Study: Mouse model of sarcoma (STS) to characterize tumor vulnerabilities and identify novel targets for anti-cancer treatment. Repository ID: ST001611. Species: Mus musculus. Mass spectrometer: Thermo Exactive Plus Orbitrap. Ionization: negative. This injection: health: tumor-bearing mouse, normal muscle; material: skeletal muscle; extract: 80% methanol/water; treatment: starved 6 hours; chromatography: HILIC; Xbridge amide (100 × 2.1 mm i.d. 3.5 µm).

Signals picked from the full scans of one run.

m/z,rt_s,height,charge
151.061,412,4.6e5,1
175.025,413,6.5e6,1
134.047,418,1.0e6,1
258.075,422,7.8e5,1
222.098,424,1.2e6,1
141.017,425,1.5e6,-
148.044,426,3.5e6,1
371.150,426,3.1e5,1
135.030,428,6.3e5,1
174.993,428,3.2e5,1
217.003,429,3.0e6,1
201.026,429,2.3e6,1
167.021,429,1.3e6,1
166.029,431,1.5e6,-
106.980,431,4.0e5,-
206.010,431,3.4e5,-
291.044,432,6.8e5,-
124.007,435,1.1e9,1
128.007,435,4.4e5,-
249.022,436,1.1e8,1
499.051,436,3.9e7,1
125.010,436,2.3e7,-
749.086,436,1.6e7,1
624.069,436,1.6e7,1
874.101,436,1.2e7,1
125.007,436,8.4e6,-
374.037,436,6.1e6,1
125.004,436,3.8e6,-
936.607,436,2.6e6,1
106.981,436,2.5e6,-
999.115,436,1.8e6,-
874.602,436,1.7e6,1
937.108,436,1.4e6,2
811.592,436,1.2e6,2
503.042,436,4.0e5,-
628.060,436,3.3e5,-
250.021,437,8.7e5,-
878.096,437,6.5e5,1
124.010,438,1.6e7,1
124.012,438,6.7e6,1
116.072,438,4.4e6,-
180.067,438,3.0e6,-
411.984,439,5.6e5,-
396.007,439,4.2e5,1
521.034,439,3.5e5,-
271.004,440,2.0e6,1
245.043,440,6.4e5,1
346.991,440,4.8e5,-
286.978,440,4.5e5,-
331.013,440,3.6e5,-
116.072,442,8.2e6,1
452.138,442,1.1e6,1
281.997,442,9.5e5,1
266.019,442,6.6e5,-
206.010,442,3.3e5,-
114.056,444,1.3e7,1
115.059,444,7.4e5,1
294.120,445,5.8e5,1
201.026,446,3.2e6,1
304.071,446,9.1e5,1
195.045,446,4.3e5,1
131.035,446,3.2e5,1
217.003,447,5.1e6,1
181.072,447,2.7e6,1
215.033,447,2.1e6,1
141.017,447,1.5e6,1
287.161,447,1.0e6,1
586.097,447,7.2e5,1
165.040,447,3.7e5,1
213.125,447,3.6e5,1
179.056,449,3.9e6,1
113.025,449,2.0e6,1
101.024,449,8.8e5,1
161.046,449,8.1e5,1
143.035,449,7.8e5,1
367.106,449,5.1e5,1
239.077,449,4.1e5,1
119.035,449,3.6e5,1
174.041,451,2.7e6,1
181.029,451,1.5e6,1
147.030,451,7.3e5,1
304.061,452,1.4e6,1
174.993,452,5.1e5,1
664.120,452,4.3e5,1
133.014,454,2.1e7,1
115.004,454,2.5e6,1
192.991,454,8.3e5,1
211.001,454,4.2e5,1
308.099,454,3.6e5,1
125.018,454,3.6e5,-
226.996,455,1.4e6,1
286.060,455,8.6e5,1
303.084,455,8.2e5,-
285.073,455,3.2e5,-
558.066,456,6.1e6,1
195.051,456,1.7e6,1
693.123,456,1.1e6,-
331.072,456,4.8e5,-
471.071,456,4.7e5,1
428.059,456,4.0e5,-
346.056,457,5.6e7,1
518.069,457,3.8e6,1
302.534,457,2.0e6,2
516.054,457,9.8e5,1
429.021,457,4.3e5,-
305.028,457,3.9e5,-
171.006,458,5.6e7,1
343.021,458,5.0e6,1
341.005,458,4.8e6,1
168.991,458,4.7e6,1
478.090,458,4.2e6,1
606.075,458,2.6e6,-
338.989,458,1.9e6,1
653.142,458,1.8e6,-
239.034,458,9.4e5,-
318.060,458,6.8e5,-
431.092,458,4.1e5,-
168.028,458,4.0e5,-
306.077,460,1.0e8,1
128.035,460,1.0e7,1
102.056,460,4.5e6,1
147.049,460,3.2e6,1
476.075,460,2.1e6,1
272.089,460,1.4e6,1
324.094,460,9.7e5,1
328.058,460,6.1e5,-
108.013,460,5.7e5,-
148.050,460,5.1e5,-
288.066,460,4.8e5,1
495.042,460,4.6e5,-
613.163,460,4.1e5,-
146.040,460,3.9e5,-
654.125,461,8.4e6,1
519.053,461,6.6e6,1
323.029,461,5.5e6,1
154.975,461,4.8e6,-
517.038,461,2.7e6,1
694.106,461,2.0e6,-
324.974,461,9.5e5,-
369.022,461,8.0e5,-
462.059,461,6.3e5,-
310.994,461,6.0e5,-
472.055,461,6.0e5,-
494.093,461,5.5e5,-
671.077,461,4.2e5,-
347.040,462,2.8e8,1
695.090,462,1.7e7,1
173.016,462,4.1e6,2
267.074,462,2.6e6,1
404.054,462,2.5e6,1
268.983,462,2.2e6,-
444.033,462,2.1e6,-
138.980,462,1.7e6,-
135.030,462,9.8e5,-
503.022,462,9.7e5,-
421.006,462,9.1e5,-
244.023,462,8.1e5,-
577.060,462,7.6e5,-
313.044,462,7.2e5,-
487.027,462,5.2e5,-
613.142,462,4.6e5,-
268.974,462,4.6e5,-
308.978,462,4.3e5,-
166.975,462,3.8e5,-
466.999,462,3.8e5,-
445.017,463,6.3e7,1
130.051,463,8.4e6,1
229.012,463,6.7e6,1
354.061,463,4.5e6,1
478.109,463,4.0e6,1
184.986,463,3.0e6,-
674.067,463,2.7e6,-
576.088,463,2.5e6,1
542.993,463,1.7e6,-
565.049,463,1.4e6,-
326.989,463,1.4e6,-
210.029,463,1.2e6,-
194.937,463,1.1e6,-
805.137,463,1.1e6,-
707.159,463,1.1e6,-
936.206,463,9.3e5,-
266.968,463,7.4e5,-
354.984,463,5.4e5,-
236.957,463,5.0e5,-
390.900,463,4.5e5,-
308.005,463,4.4e5,-
174.947,463,4.2e5,-
292.924,464,7.0e6,-
555.064,464,4.7e6,1
158.925,464,4.6e6,-
423.993,464,3.7e6,-
257.007,464,2.7e6,1
653.041,464,1.3e6,-
521.969,464,1.1e6,-
243.028,464,9.7e5,-
609.180,464,8.6e5,-
784.114,464,6.7e5,-
915.183,464,5.9e5,-
366.027,464,5.5e5,-
216.928,464,4.9e5,-
969.300,464,3.8e5,-
300.050,464,3.8e5,-
271.022,464,3.4e5,-
194.946,465,4.2e7,1
176.936,465,3.5e7,-
132.030,465,1.3e7,1
457.086,465,8.3e6,1
326.016,465,3.2e6,1
588.156,465,2.9e6,1
338.067,465,1.1e6,-
686.136,465,1.0e6,1
817.206,465,1.0e6,1
948.277,465,9.3e5,1
160.062,465,5.3e5,-
178.940,465,4.6e5,-
273.038,465,3.5e5,-
130.062,466,3.9e7,1
228.039,466,1.8e7,1
359.109,466,8.7e6,1
621.250,466,6.4e6,1
261.132,466,5.7e6,1
321.088,466,5.5e6,1
490.178,466,5.1e6,1
112.052,466,4.3e6,1
752.322,466,2.5e6,1
357.104,466,2.5e6,1
392.201,466,2.4e6,1
850.300,466,2.0e6,1
719.228,466,1.8e6,1
883.392,466,1.5e6,1
654.342,466,1.3e6,1
981.369,466,1.0e6,1
362.051,466,9.6e5,-
523.270,466,9.2e5,-
322.045,466,8.7e5,-
247.057,466,8.5e5,-
785.414,466,7.1e5,1
233.078,466,7.0e5,-
250.021,466,6.4e5,-
353.078,466,5.5e5,-
229.047,466,4.1e5,-
131.059,466,4.1e5,-
258.039,466,3.7e5,-
320.056,466,3.5e5,-
231.099,466,3.3e5,-
426.022,468,1.9e7,1
793.176,468,4.8e6,1
390.092,468,4.7e6,1
521.161,468,4.2e6,1
619.141,468,2.3e6,1
924.245,468,1.3e6,-
688.165,468,6.1e5,1
750.213,468,5.6e5,1
283.114,468,5.2e5,-
356.052,468,5.0e5,-
783.305,468,4.7e5,-
389.145,468,3.9e5,-
881.282,468,3.6e5,-
652.233,468,3.4e5,-
662.104,469,4.8e6,1
540.053,469,3.1e6,1
760.084,469,3.1e6,1
291.168,469,1.6e6,-
220.119,469,1.2e6,1
258.075,469,1.1e6,1
488.069,469,1.1e6,1
146.082,469,8.7e5,-
173.093,469,7.8e5,-
717.119,469,7.7e5,1
586.047,469,6.5e5,-
357.000,470,3.2e7,1
118.051,470,3.7e6,1
922.136,470,1.4e6,1
420.128,470,1.3e6,-
781.196,470,8.5e5,1
454.976,470,8.2e5,-
518.104,470,7.8e5,1
879.173,470,5.3e5,-
551.196,470,3.9e5,-
412.074,470,3.7e5,-
259.022,471,3.5e8,1
519.052,471,8.5e7,1
199.001,471,7.6e6,1
338.989,471,3.4e6,1
607.070,471,1.8e6,1
650.124,471,1.6e6,1
402.995,471,1.6e6,1
442.017,471,1.0e6,1
686.056,471,9.1e5,1
241.012,471,9.1e5,-
431.036,471,8.0e5,1
415.005,471,7.7e5,-
680.161,471,7.7e5,1
910.156,471,7.6e5,-
748.104,471,7.5e5,1
429.021,471,7.5e5,-
223.001,471,6.6e5,-
617.032,471,6.2e5,-
333.060,471,3.6e5,-
112.052,472,2.1e6,-
779.087,472,1.8e6,1
111.009,472,9.3e5,1
541.034,472,8.0e5,1
445.053,472,6.5e5,-
218.947,472,4.9e5,-
384.037,472,4.4e5,-
441.033,472,3.4e5,-
337.083,473,5.4e6,1
305.069,473,2.7e6,2
611.147,473,2.2e6,1
597.113,473,1.1e6,1
378.981,473,6.9e5,1
136.964,473,4.7e5,-
189.052,473,4.5e5,-
356.036,473,3.7e5,-
191.020,474,1.4e7,1
393.490,474,1.1e6,2
287.162,474,3.7e5,-
300.991,474,3.1e5,-
505.988,476,4.0e6,1
263.475,476,3.3e6,2
312.464,476,8.3e5,2
587.980,476,6.0e5,1
293.486,476,4.6e5,2
264.473,476,3.7e5,2
336.510,477,1.3e6,2
516.125,477,9.1e5,1
346.119,477,5.5e5,1
134.047,477,4.6e5,-
427.074,477,4.4e5,1
222.135,477,3.2e5,1
145.062,478,1.2e8,1
127.051,478,1.2e7,1
146.065,478,6.7e6,1
128.035,478,6.6e6,1
316.117,478,4.7e6,1
243.039,478,3.1e6,1
402.165,478,3.0e6,1
242.080,478,2.7e6,1
354.073,478,2.0e6,1
313.113,478,1.4e6,1
125.036,478,1.1e6,1
265.021,478,9.4e5,1
146.059,478,9.0e5,1
196.074,478,8.0e5,1
227.065,478,5.9e5,-
107.025,478,3.9e5,-
115.004,478,3.2e5,-
167.044,479,5.1e5,-
361.138,479,4.4e5,1
111.009,480,9.5e5,-
272.087,480,4.3e5,1
214.049,481,5.7e6,1
104.035,483,5.0e6,1
131.046,483,2.5e6,1
140.012,483,2.2e6,-
113.036,483,5.1e5,1
131.082,484,1.6e7,1
174.088,484,9.2e6,1
272.065,484,1.2e6,1
425.081,484,1.0e6,1
218.140,485,6.6e5,1
343.125,485,5.5e5,1
144.103,485,3.8e5,-
255.075,485,3.1e5,1
439.086,487,3.2e5,1
179.056,491,1.6e7,1
239.077,491,4.9e6,1
161.046,491,1.5e6,1
216.099,491,8.8e5,1
277.033,491,4.4e5,1
168.043,494,5.8e5,-
242.080,494,5.4e5,1
268.086,495,1.6e6,1
307.115,496,3.9e5,1
247.081,502,1.2e6,1
345.059,502,3.8e5,-
225.099,503,2.0e8,1
451.206,503,5.4e6,1
154.062,503,3.8e6,1
226.097,503,2.7e6,-
181.110,503,1.6e6,1
323.076,503,1.5e6,1
110.072,503,9.9e5,1
307.103,503,9.7e5,1
473.188,503,8.4e5,1
465.222,504,7.5e6,1
487.204,504,1.6e6,1
112.052,504,6.8e5,-
239.115,505,2.7e8,1
479.237,505,2.1e7,1
337.092,505,4.8e6,1
168.078,505,3.7e6,1
240.112,505,3.3e6,-
501.219,505,2.0e6,1
195.125,505,1.3e6,1
166.099,505,7.9e5,1
321.118,506,1.7e6,1
743.287,506,6.7e5,1
359.074,506,5.3e5,1
